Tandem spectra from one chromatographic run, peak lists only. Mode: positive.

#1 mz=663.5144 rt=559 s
> (195.1037, 11)
> (209.1144, 100)
> (210.1148, 12)
> (221.1141, 98)
> (222.1191, 10)
> (225.1126, 11)
> (235.1292, 90)
> (236.1317, 10)
> (237.1147, 9)
> (237.1443, 10)
> (249.1471, 9)
> (263.1617, 9)
> (277.1396, 16)
> (333.2391, 22)
> (335.2486, 18)
> (351.2487, 23)
> (660.5099, 10)
> (661.4976, 14)

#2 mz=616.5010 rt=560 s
> (303.2208, 5)
> (317.2444, 10)
> (319.2235, 18)
> (320.2245, 9)
> (321.2385, 100)
> (322.2394, 19)
> (323.2386, 5)
> (331.2232, 18)
> (332.2333, 8)
> (333.2351, 20)
> (334.2375, 10)
> (335.2556, 19)
> (560.5072, 10)
> (561.5032, 5)
> (613.4778, 18)
> (614.4780, 16)
> (616.4980, 45)

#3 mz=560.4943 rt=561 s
> (290.2125, 6)
> (322.2352, 100)
> (323.2368, 19)
> (560.4969, 63)

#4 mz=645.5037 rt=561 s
> (209.1133, 8)
> (263.1594, 2)
> (264.2708, 2)
> (275.1259, 2)
> (333.2343, 6)
> (347.2160, 7)
> (349.2326, 26)
> (350.2366, 6)
> (351.2414, 5)
> (363.2359, 3)
> (363.2679, 2)
> (642.4741, 4)
> (643.3526, 3)
> (643.4846, 42)
> (645.5018, 100)

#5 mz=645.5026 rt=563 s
> (209.0852, 3)
> (209.1171, 9)
> (235.1281, 4)
> (264.2680, 3)
> (281.1309, 4)
> (333.2374, 5)
> (334.2408, 2)
> (347.2087, 7)
> (349.2305, 28)
> (350.2356, 6)
> (351.2448, 6)
> (352.2531, 2)
> (363.2179, 5)
> (363.2448, 8)
> (457.3721, 3)
> (642.4745, 9)
> (643.4858, 46)
> (645.5050, 100)

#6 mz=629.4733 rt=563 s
> (189.0891, 6)
> (209.1171, 7)
> (275.1240, 17)
> (317.2036, 8)
> (327.1767, 5)
> (329.2061, 4)
> (343.1936, 4)
> (345.2021, 97)
> (346.2043, 23)
> (347.2122, 9)
> (349.2317, 35)
> (560.4937, 57)
> (561.4995, 14)
> (562.5065, 7)
> (626.4880, 6)
> (627.4641, 9)
> (627.4999, 11)
> (629.4777, 100)

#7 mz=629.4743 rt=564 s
> (209.1181, 6)
> (221.1052, 4)
> (275.0918, 3)
> (275.1244, 14)
> (317.2083, 5)
> (327.1738, 4)
> (327.1989, 3)
> (331.2252, 5)
> (337.2367, 3)
> (345.2048, 58)
> (346.2074, 21)
> (347.2090, 6)
> (349.2338, 27)
> (560.4945, 17)
> (561.5085, 10)
> (627.4207, 5)
> (627.4670, 10)
> (629.4750, 100)

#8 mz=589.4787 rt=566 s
> (290.2080, 7)
> (322.2376, 100)
> (323.2403, 47)
> (324.2426, 6)
> (331.2214, 18)
> (333.2377, 16)
> (586.4765, 6)
> (587.4669, 8)
> (589.4816, 33)

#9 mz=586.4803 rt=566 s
> (322.2367, 100)
> (323.2410, 22)
> (331.2236, 10)
> (583.4949, 17)
> (584.4908, 11)
> (586.4785, 9)

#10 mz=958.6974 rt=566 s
> (209.1179, 6)
> (306.2060, 21)
> (307.2095, 6)
> (348.2131, 100)
> (349.2167, 21)
> (362.2261, 7)
> (460.2970, 6)
> (490.3093, 7)
> (646.4367, 14)
> (647.4370, 6)
> (648.4462, 5)

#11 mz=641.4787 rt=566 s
> (175.1054, 4)
> (209.1126, 4)
> (235.1331, 8)
> (277.2151, 4)
> (329.2065, 9)
> (331.2253, 7)
> (333.2419, 16)
> (334.2724, 5)
> (335.2487, 6)
> (345.2022, 37)
> (346.2034, 5)
> (347.2119, 17)
> (347.2596, 6)
> (349.2377, 10)
> (638.4913, 6)
> (639.4293, 5)
> (639.4927, 11)
> (641.4733, 100)

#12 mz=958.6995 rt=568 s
> (306.2025, 25)
> (348.2135, 100)
> (349.2149, 19)
> (350.2107, 4)
> (362.2260, 7)
> (546.3412, 4)
> (646.4268, 12)
> (647.4293, 4)
> (648.4531, 5)

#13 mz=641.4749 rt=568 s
> (209.1076, 6)
> (261.1438, 6)
> (307.2407, 5)
> (326.2356, 5)
> (329.2077, 10)
> (333.2414, 23)
> (334.2420, 6)
> (335.2180, 8)
> (335.2633, 6)
> (345.2036, 26)
> (347.2139, 12)
> (348.2162, 6)
> (349.2313, 6)
> (638.4481, 5)
> (638.4865, 5)
> (639.4329, 10)
> (639.4860, 19)
> (641.4727, 100)

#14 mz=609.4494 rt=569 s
> (275.2022, 4)
> (307.2187, 6)
> (319.2216, 6)
> (329.2069, 100)
> (330.2107, 18)
> (331.2244, 6)

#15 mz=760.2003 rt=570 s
> (209.1178, 21)
> (223.0652, 51)
> (224.0635, 14)
> (225.0428, 28)
> (281.0478, 12)
> (285.0106, 27)
> (297.0820, 20)
> (299.0616, 100)
> (300.0654, 27)
> (301.0613, 17)
> (355.0678, 67)
> (356.0681, 24)
> (357.0568, 14)
> (359.0199, 15)
> (371.1005, 16)
> (372.1054, 11)
> (373.0790, 14)
> (457.3626, 12)

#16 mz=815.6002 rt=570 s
> (184.0737, 57)
> (209.1137, 44)
> (211.0952, 44)
> (225.1113, 43)
> (331.1842, 31)
> (331.2289, 64)
> (333.2400, 32)
> (377.2308, 23)
> (433.2553, 50)
> (519.3235, 72)
> (520.3387, 35)
> (521.3478, 28)
> (533.3417, 31)
> (613.4661, 47)
> (614.4803, 31)
> (813.5287, 27)
> (813.5933, 65)
> (815.6053, 100)

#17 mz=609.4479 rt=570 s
> (275.2022, 6)
> (303.2300, 4)
> (307.2168, 13)
> (319.2066, 5)
> (329.2073, 100)
> (330.2115, 25)
> (331.2179, 10)

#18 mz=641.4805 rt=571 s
> (209.1212, 8)
> (221.1114, 7)
> (261.1451, 12)
> (299.2017, 6)
> (317.2081, 14)
> (323.1918, 8)
> (329.2168, 7)
> (331.2182, 10)
> (333.2341, 12)
> (335.2693, 5)
> (345.2030, 27)
> (346.1980, 10)
> (347.2158, 10)
> (349.2244, 12)
> (380.2926, 9)
> (382.2822, 5)
> (639.4873, 26)
> (641.4784, 100)

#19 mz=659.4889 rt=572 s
> (189.0839, 9)
> (209.1192, 5)
> (221.1136, 14)
> (223.1261, 5)
> (235.1292, 7)
> (237.1114, 4)
> (251.1253, 6)
> (275.1238, 100)
> (276.1328, 8)
> (277.1365, 7)
> (345.2061, 13)
> (346.2104, 6)
> (376.2398, 9)
> (394.2618, 9)
> (395.2596, 4)
> (657.5356, 8)

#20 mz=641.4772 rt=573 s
> (221.1031, 6)
> (261.1413, 15)
> (317.2129, 11)
> (323.1948, 12)
> (329.1983, 15)
> (330.2159, 10)
> (331.2266, 12)
> (333.2375, 14)
> (345.2009, 49)
> (345.2458, 9)
> (347.2208, 8)
> (349.2382, 14)
> (359.2355, 8)
> (380.2807, 18)
> (639.3626, 7)
> (639.4510, 6)
> (639.5005, 26)
> (641.4741, 100)

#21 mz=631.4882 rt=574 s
> (158.9670, 10)
> (226.9478, 9)
> (275.1272, 10)
> (344.2283, 16)
> (345.2000, 16)
> (348.2356, 12)
> (349.2332, 18)
> (376.2563, 19)
> (394.2694, 47)
> (395.2727, 19)
> (560.5079, 11)
> (561.5037, 13)
> (562.4984, 10)
> (628.4714, 13)
> (628.5475, 10)
> (629.4059, 8)
> (629.4760, 42)
> (631.4922, 100)

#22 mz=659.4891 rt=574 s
> (189.0887, 8)
> (209.1074, 7)
> (221.1140, 12)
> (235.1323, 10)
> (275.1245, 100)
> (276.1280, 27)
> (344.2330, 11)
> (345.1951, 23)
> (347.2204, 6)
> (349.2284, 8)
> (376.2572, 11)
> (377.2632, 10)
> (394.2637, 19)
> (591.4983, 11)
> (592.4703, 8)
> (656.5568, 7)
> (657.4361, 7)
> (657.4966, 9)

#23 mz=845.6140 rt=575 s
> (225.1071, 15)
> (235.1328, 6)
> (263.1418, 6)
> (331.2218, 62)
> (332.2296, 20)
> (377.1707, 14)
> (377.2293, 100)
> (378.1786, 6)
> (378.2309, 24)
> (379.2377, 9)
> (533.3423, 21)
> (534.3545, 6)
> (535.3684, 6)
> (551.3634, 6)
> (778.6293, 9)
> (842.5866, 8)
> (843.5927, 9)
> (843.6270, 11)

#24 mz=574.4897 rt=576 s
> (290.1774, 7)
> (304.2311, 5)
> (322.1620, 5)
> (322.2345, 100)
> (323.2308, 22)
> (329.1897, 5)
> (372.3695, 7)
> (373.3550, 4)
> (571.4910, 5)
> (572.4913, 7)
> (572.5555, 4)
> (574.4831, 14)

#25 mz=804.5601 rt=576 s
> (146.9813, 42)
> (184.0731, 100)
> (185.0793, 8)
> (209.1131, 10)
> (221.1000, 8)
> (235.1386, 7)
> (240.1607, 7)
> (249.1441, 12)
> (264.2655, 8)
> (313.2659, 9)
> (363.2050, 9)
> (478.3494, 7)
> (509.3484, 7)
> (621.4837, 41)
> (622.4789, 19)
> (745.4719, 17)
> (801.6025, 21)
> (804.5544, 21)

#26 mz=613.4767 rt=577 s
> (209.1115, 5)
> (331.2209, 100)
> (332.2256, 20)
> (333.2345, 8)
> (348.2455, 4)
> (613.4746, 89)

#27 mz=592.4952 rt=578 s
> (109.0959, 21)
> (149.1359, 10)
> (163.1131, 10)
> (173.1071, 11)
> (277.2172, 10)
> (331.1999, 10)
> (332.2252, 16)
> (333.2329, 89)
> (334.2347, 30)
> (335.2211, 14)
> (335.2528, 76)
> (336.2656, 13)
> (459.3744, 10)
> (572.5108, 13)
> (589.4730, 95)
> (590.3746, 13)
> (590.4805, 100)
> (592.4943, 82)

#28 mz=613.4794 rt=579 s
> (331.2224, 100)
> (332.2260, 21)
> (333.2356, 18)
> (613.4787, 80)

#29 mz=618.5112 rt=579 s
> (321.2379, 22)
> (322.2406, 9)
> (331.2225, 22)
> (332.2261, 7)
> (333.2354, 96)
> (334.2429, 30)
> (335.2147, 13)
> (335.2531, 27)
> (336.2440, 7)
> (362.2782, 16)
> (363.2513, 6)
> (413.9710, 10)
> (477.9934, 11)
> (540.0084, 16)
> (558.0224, 8)
> (615.4917, 100)
> (616.5010, 74)
> (618.5138, 56)

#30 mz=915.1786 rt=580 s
> (146.9857, 6)
> (193.1080, 6)
> (226.9486, 11)
> (239.0970, 6)
> (261.1412, 7)
> (308.1034, 6)
> (331.2279, 8)
> (373.1985, 6)
> (544.2689, 6)
> (547.3640, 6)
> (620.3976, 6)
> (850.4120, 10)
> (850.4904, 27)
> (851.4529, 7)
> (851.5141, 6)
> (912.5900, 6)
> (913.6465, 8)
> (915.1771, 100)

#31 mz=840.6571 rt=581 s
> (151.0066, 1)
> (195.1036, 1)
> (264.2795, 1)
> (331.2057, 1)
> (360.2533, 1)
> (377.2265, 1)
> (502.3381, 1)
> (530.3945, 1)
> (547.3506, 1)
> (548.3497, 1)
> (576.3624, 1)
> (615.5076, 1)
> (664.6066, 2)
> (774.5602, 2)
> (837.6276, 1)
> (838.5673, 1)
> (838.6829, 1)
> (840.6572, 100)

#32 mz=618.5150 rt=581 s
> (321.2382, 16)
> (322.2437, 7)
> (331.2214, 13)
> (332.2250, 5)
> (333.2382, 91)
> (334.2441, 37)
> (335.2531, 19)
> (336.2708, 6)
> (363.2467, 5)
> (477.9901, 5)
> (540.0039, 9)
> (558.0106, 5)
> (615.1384, 11)
> (615.4945, 100)
> (616.1387, 14)
> (616.3688, 5)
> (616.5002, 72)
> (618.5135, 19)

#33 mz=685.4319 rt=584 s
> (685.4334, 100)

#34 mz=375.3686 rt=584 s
> (108.0685, 3)
> (135.0910, 3)
> (150.1206, 6)
> (165.1412, 19)
> (178.1462, 3)
> (304.2646, 5)
> (304.2909, 7)
> (319.3095, 17)
> (320.3114, 3)
> (321.3133, 3)
> (347.3441, 3)
> (373.1949, 4)
> (375.3695, 100)

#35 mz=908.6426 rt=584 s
> (124.0863, 8)
> (247.1676, 4)
> (840.6522, 100)
> (841.5267, 8)
> (841.6572, 49)
> (842.6558, 20)
> (843.6645, 5)

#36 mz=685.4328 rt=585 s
> (685.4332, 100)

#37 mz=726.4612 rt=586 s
> (685.4323, 100)
> (686.4369, 45)
> (687.4401, 11)

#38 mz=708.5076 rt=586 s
> (383.1684, 7)
> (439.2006, 19)
> (495.1812, 13)
> (495.2639, 63)
> (496.2654, 33)
> (551.2285, 11)
> (551.3261, 100)
> (552.3282, 48)
> (553.3247, 8)
> (607.3896, 67)
> (608.2762, 6)
> (608.3865, 29)
> (609.3922, 11)
> (663.4620, 26)
> (664.4001, 7)
> (664.4605, 20)
> (665.4393, 6)
> (705.5522, 7)

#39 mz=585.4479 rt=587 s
> (275.1951, 5)
> (307.2223, 12)
> (322.2335, 16)
> (329.2062, 100)
> (330.2086, 28)
> (331.2222, 15)

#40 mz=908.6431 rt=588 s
> (840.3984, 5)
> (840.4683, 8)
> (840.6526, 100)
> (841.6551, 46)
> (842.6599, 10)

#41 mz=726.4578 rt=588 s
> (685.4327, 100)
> (686.4373, 45)
> (687.4380, 10)

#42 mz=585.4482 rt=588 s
> (151.1147, 7)
> (275.2047, 5)
> (307.2251, 17)
> (322.2371, 68)
> (323.2216, 4)
> (323.2449, 8)
> (329.2076, 100)
> (330.2118, 23)
> (331.2227, 17)

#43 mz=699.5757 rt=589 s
> (136.0798, 2)
> (165.1180, 2)
> (209.1138, 2)
> (406.3347, 2)
> (416.2835, 2)
> (417.3099, 2)
> (560.5179, 2)
> (655.3408, 1)
> (695.5073, 1)
> (696.3412, 2)
> (699.5743, 100)

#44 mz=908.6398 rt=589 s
> (226.9535, 6)
> (840.6550, 100)
> (841.6615, 41)
> (842.6614, 12)

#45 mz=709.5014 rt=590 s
> (301.1994, 8)
> (307.2257, 7)
> (320.2187, 12)
> (325.2074, 11)
> (439.1955, 7)
> (495.2696, 37)
> (551.2786, 13)
> (551.3304, 41)
> (552.3314, 9)
> (607.3367, 7)
> (607.3951, 21)
> (608.3893, 13)
> (641.3879, 8)
> (641.5015, 100)
> (642.5193, 41)
> (643.5140, 15)
> (663.4506, 7)
> (706.5563, 7)

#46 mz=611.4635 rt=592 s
> (167.0544, 8)
> (221.0787, 6)
> (239.0954, 12)
> (264.2724, 6)
> (281.0470, 5)
> (299.0611, 8)
> (307.2208, 13)
> (322.2352, 12)
> (326.2109, 5)
> (329.2076, 100)
> (330.1902, 16)
> (331.2173, 23)
> (332.2320, 5)
> (346.9779, 5)
> (350.2596, 5)
> (355.0714, 8)
> (544.2579, 7)
> (609.4564, 10)

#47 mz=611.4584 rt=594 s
> (225.1199, 11)
> (239.1001, 15)
> (285.0131, 17)
> (299.0396, 12)
> (299.0649, 14)
> (307.1840, 10)
> (322.2348, 14)
> (329.2046, 100)
> (330.2083, 20)
> (331.2263, 38)
> (333.2374, 23)
> (355.0676, 20)
> (355.2064, 8)
> (356.0739, 9)
> (373.0733, 10)
> (544.2532, 10)
> (608.4611, 8)
> (609.4468, 14)

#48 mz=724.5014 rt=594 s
> (588.5309, 16)
> (685.4326, 100)
> (686.4343, 31)
> (687.4382, 6)

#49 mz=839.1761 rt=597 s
> (223.0630, 8)
> (224.0588, 3)
> (225.0419, 8)
> (285.0110, 4)
> (299.0609, 10)
> (300.0567, 6)
> (301.0418, 4)
> (355.0651, 9)
> (356.0718, 8)
> (357.0657, 11)
> (359.0297, 4)
> (360.0230, 5)
> (361.0093, 5)
> (371.0967, 3)
> (372.1036, 3)
> (373.0822, 5)
> (431.0879, 3)
> (839.1739, 100)

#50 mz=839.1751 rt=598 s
> (223.0627, 6)
> (224.0659, 3)
> (225.0456, 6)
> (226.0430, 3)
> (285.0049, 4)
> (299.0641, 11)
> (300.0662, 5)
> (301.0462, 4)
> (355.0629, 7)
> (356.0698, 9)
> (357.0604, 8)
> (358.0636, 4)
> (359.0084, 3)
> (359.0316, 4)
> (360.0291, 5)
> (372.0945, 3)
> (375.0747, 3)
> (839.1776, 100)

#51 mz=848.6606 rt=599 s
> (167.0528, 4)
> (216.9237, 5)
> (225.1091, 5)
> (236.1309, 4)
> (251.1396, 4)
> (255.1139, 3)
> (277.2132, 3)
> (321.2039, 5)
> (350.2480, 3)
> (380.1552, 3)
> (435.2382, 5)
> (531.3091, 3)
> (535.3781, 4)
> (723.5295, 3)
> (845.6427, 4)
> (845.6928, 4)
> (846.1672, 4)
> (848.6581, 100)

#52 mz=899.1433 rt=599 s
> (216.9246, 9)
> (223.0605, 12)
> (226.9556, 12)
> (235.1256, 9)
> (297.0786, 13)
> (299.0619, 13)
> (301.0605, 14)
> (307.2307, 9)
> (323.1652, 7)
> (355.0589, 9)
> (356.0839, 7)
> (357.0645, 9)
> (371.1018, 12)
> (830.4158, 8)
> (840.6601, 12)
> (841.5909, 8)
> (841.6505, 8)
> (899.1453, 100)

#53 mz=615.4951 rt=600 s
> (209.1193, 8)
> (322.2359, 5)
> (329.2076, 6)
> (331.2202, 100)
> (332.1810, 5)
> (332.2234, 14)
> (333.2378, 11)
> (348.2576, 5)
> (361.2611, 7)
> (613.4504, 6)
> (615.4968, 92)

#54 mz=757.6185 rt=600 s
> (162.0468, 2)
> (184.0670, 2)
> (203.1209, 2)
> (226.9524, 2)
> (261.1498, 3)
> (275.1397, 4)
> (331.2257, 3)
> (333.2364, 2)
> (363.2095, 2)
> (461.3215, 3)
> (463.3055, 2)
> (475.2671, 3)
> (499.3386, 5)
> (500.3318, 2)
> (619.5330, 3)
> (754.6032, 4)
> (755.5997, 7)
> (757.6140, 100)

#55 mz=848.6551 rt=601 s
> (158.9606, 3)
> (184.1015, 3)
> (193.1158, 5)
> (216.9214, 5)
> (221.1135, 6)
> (256.1881, 6)
> (265.2604, 3)
> (281.1153, 4)
> (317.2449, 3)
> (322.2083, 3)
> (429.2899, 4)
> (441.2768, 3)
> (536.3622, 6)
> (537.3550, 3)
> (552.4280, 4)
> (553.4124, 4)
> (846.6155, 3)
> (848.6522, 100)

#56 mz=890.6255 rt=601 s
> (226.9497, 5)
> (822.5248, 12)
> (822.6414, 100)
> (823.5184, 6)
> (823.6449, 61)
> (824.6495, 19)
> (825.6650, 5)

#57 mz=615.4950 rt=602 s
> (209.1144, 8)
> (331.2207, 100)
> (332.2219, 18)
> (333.2361, 8)
> (613.4845, 5)
> (615.4901, 97)

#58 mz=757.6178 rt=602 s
> (184.0716, 5)
> (209.1153, 2)
> (239.0914, 2)
> (307.1729, 2)
> (323.2114, 3)
> (333.2306, 3)
> (377.2325, 3)
> (417.3288, 3)
> (446.2977, 2)
> (463.3603, 2)
> (499.3352, 6)
> (500.3397, 2)
> (619.5408, 3)
> (690.6249, 2)
> (754.6085, 2)
> (755.4410, 5)
> (755.5728, 6)
> (757.6112, 100)

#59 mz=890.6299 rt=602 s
> (225.0381, 4)
> (822.4432, 4)
> (822.6440, 100)
> (823.6432, 54)
> (824.5980, 5)
> (824.6545, 19)

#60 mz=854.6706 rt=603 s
> (151.1055, 2)
> (158.9643, 2)
> (179.1500, 1)
> (282.2742, 2)
> (301.2176, 1)
> (333.2361, 1)
> (365.2211, 2)
> (421.2640, 1)
> (486.2826, 1)
> (561.3663, 3)
> (572.3958, 2)
> (850.5052, 2)
> (850.6530, 4)
> (850.8561, 2)
> (851.6488, 2)
> (852.4609, 1)
> (852.6549, 2)
> (854.6657, 100)

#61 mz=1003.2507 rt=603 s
> (209.1137, 13)
> (221.1192, 6)
> (235.1327, 10)
> (275.1255, 23)
> (276.1313, 8)
> (299.0623, 15)
> (300.0574, 6)
> (347.2143, 7)
> (355.0666, 16)
> (356.0702, 10)
> (357.0675, 13)
> (359.0204, 15)
> (371.1022, 9)
> (372.0982, 7)
> (373.1008, 12)
> (429.0825, 8)
> (430.0848, 7)
> (1003.2515, 100)

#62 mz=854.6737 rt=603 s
> (309.1807, 1)
> (318.1657, 1)
> (331.2246, 1)
> (349.2380, 1)
> (417.2977, 1)
> (431.2996, 1)
> (436.2643, 1)
> (538.4592, 1)
> (561.3732, 3)
> (565.3781, 1)
> (850.4918, 2)
> (851.3379, 1)
> (851.4642, 3)
> (851.4951, 3)
> (851.6858, 2)
> (852.4689, 1)
> (852.6514, 1)
> (854.6711, 100)

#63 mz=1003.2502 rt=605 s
> (167.0578, 4)
> (223.0646, 4)
> (275.1245, 4)
> (285.0114, 3)
> (299.0646, 8)
> (355.0691, 14)
> (356.0677, 7)
> (357.0681, 8)
> (359.0248, 6)
> (360.0304, 5)
> (361.0238, 4)
> (371.0991, 8)
> (372.1035, 3)
> (373.0811, 5)
> (429.0826, 3)
> (430.0954, 3)
> (431.0827, 4)
> (1003.2482, 100)

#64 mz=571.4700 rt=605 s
> (95.0887, 4)
> (289.2146, 5)
> (315.1051, 5)
> (315.1855, 9)
> (315.2293, 100)
> (316.2273, 12)
> (317.2392, 12)
> (571.4679, 4)

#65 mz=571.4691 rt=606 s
> (109.1024, 7)
> (110.1055, 6)
> (121.0989, 9)
> (135.1194, 5)
> (150.1234, 5)
> (206.1561, 4)
> (289.2138, 26)
> (293.2521, 7)
> (315.2265, 100)
> (316.2286, 29)
> (571.4714, 7)

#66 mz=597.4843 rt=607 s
> (95.0837, 6)
> (137.1138, 6)
> (159.9717, 6)
> (199.0910, 5)
> (226.9458, 7)
> (243.2072, 6)
> (256.8968, 6)
> (293.2376, 8)
> (303.2282, 18)
> (305.2383, 6)
> (315.2263, 100)
> (316.2312, 25)
> (317.2389, 64)
> (318.2463, 15)
> (594.5652, 7)

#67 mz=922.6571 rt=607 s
> (854.5676, 15)
> (854.6685, 100)
> (855.5402, 5)
> (855.6072, 12)
> (855.6729, 56)
> (856.6837, 17)
> (857.6427, 5)
> (857.6839, 8)
> (876.6471, 7)

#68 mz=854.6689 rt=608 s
> (135.1123, 1)
> (209.1089, 1)
> (216.9203, 1)
> (275.1210, 1)
> (281.1342, 1)
> (561.3205, 1)
> (562.3549, 1)
> (564.3969, 1)
> (674.5915, 1)
> (850.4882, 1)
> (850.6660, 1)
> (851.4308, 1)
> (851.4872, 2)
> (852.3415, 1)
> (852.5906, 1)
> (852.6405, 1)
> (852.7557, 1)
> (854.6689, 100)

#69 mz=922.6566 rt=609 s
> (524.3082, 4)
> (854.4426, 5)
> (854.6685, 100)
> (855.6704, 41)
> (856.6542, 10)
> (856.6999, 10)
> (857.6748, 7)
> (919.6873, 4)

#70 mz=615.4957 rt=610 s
> (95.0777, 6)
> (133.0919, 5)
> (209.1176, 5)
> (322.2367, 7)
> (330.1972, 10)
> (331.2199, 55)
> (332.2248, 25)
> (333.1570, 6)
> (333.2359, 71)
> (334.2425, 12)
> (348.2473, 6)
> (359.2492, 5)
> (415.1600, 6)
> (544.2390, 6)
> (545.2513, 6)
> (613.4903, 11)
> (613.5477, 14)
> (615.4962, 100)

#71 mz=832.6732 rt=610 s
> (146.9837, 76)
> (184.0720, 26)
> (282.2704, 98)
> (283.2812, 35)
> (300.0568, 21)
> (300.2816, 42)
> (315.2301, 25)
> (355.0539, 22)
> (647.4863, 37)
> (652.5964, 100)
> (652.6307, 93)
> (653.6259, 64)
> (670.6393, 49)
> (671.6193, 20)
> (771.4118, 21)
> (771.4931, 31)
> (829.5769, 20)
> (829.6714, 20)

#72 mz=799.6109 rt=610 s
> (158.9700, 8)
> (209.1173, 6)
> (211.0952, 100)
> (212.0806, 6)
> (212.1029, 9)
> (226.9561, 6)
> (252.2672, 17)
> (264.2644, 24)
> (315.2207, 11)
> (315.2396, 11)
> (317.2446, 16)
> (505.3457, 44)
> (506.3512, 10)
> (515.3339, 6)
> (517.3455, 8)
> (518.3671, 7)
> (733.5749, 7)
> (799.6104, 18)

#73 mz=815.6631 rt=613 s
> (156.1394, 3)
> (184.0749, 12)
> (211.0412, 3)
> (226.9467, 5)
> (282.2819, 3)
> (283.2791, 4)
> (519.3781, 4)
> (555.3219, 3)
> (609.4302, 3)
> (616.4932, 3)
> (644.4901, 3)
> (654.6104, 3)
> (679.5429, 3)
> (747.5598, 3)
> (748.5564, 3)
> (812.5027, 4)
> (812.5477, 3)
> (815.6604, 100)

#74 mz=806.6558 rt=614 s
> (146.9798, 22)
> (161.1338, 5)
> (184.0751, 67)
> (185.0587, 7)
> (186.0899, 8)
> (226.9587, 6)
> (313.2763, 5)
> (389.3090, 5)
> (393.2234, 5)
> (599.4855, 9)
> (621.4893, 21)
> (622.4619, 8)
> (623.5081, 5)
> (674.6021, 6)
> (745.4628, 11)
> (746.4988, 7)
> (804.5450, 12)
> (806.6484, 100)

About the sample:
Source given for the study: animalia
Instrument: maXis
Preparation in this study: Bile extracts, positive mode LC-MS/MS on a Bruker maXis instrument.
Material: bile
Method: positive mode LC-MS/MS, maXis
Study: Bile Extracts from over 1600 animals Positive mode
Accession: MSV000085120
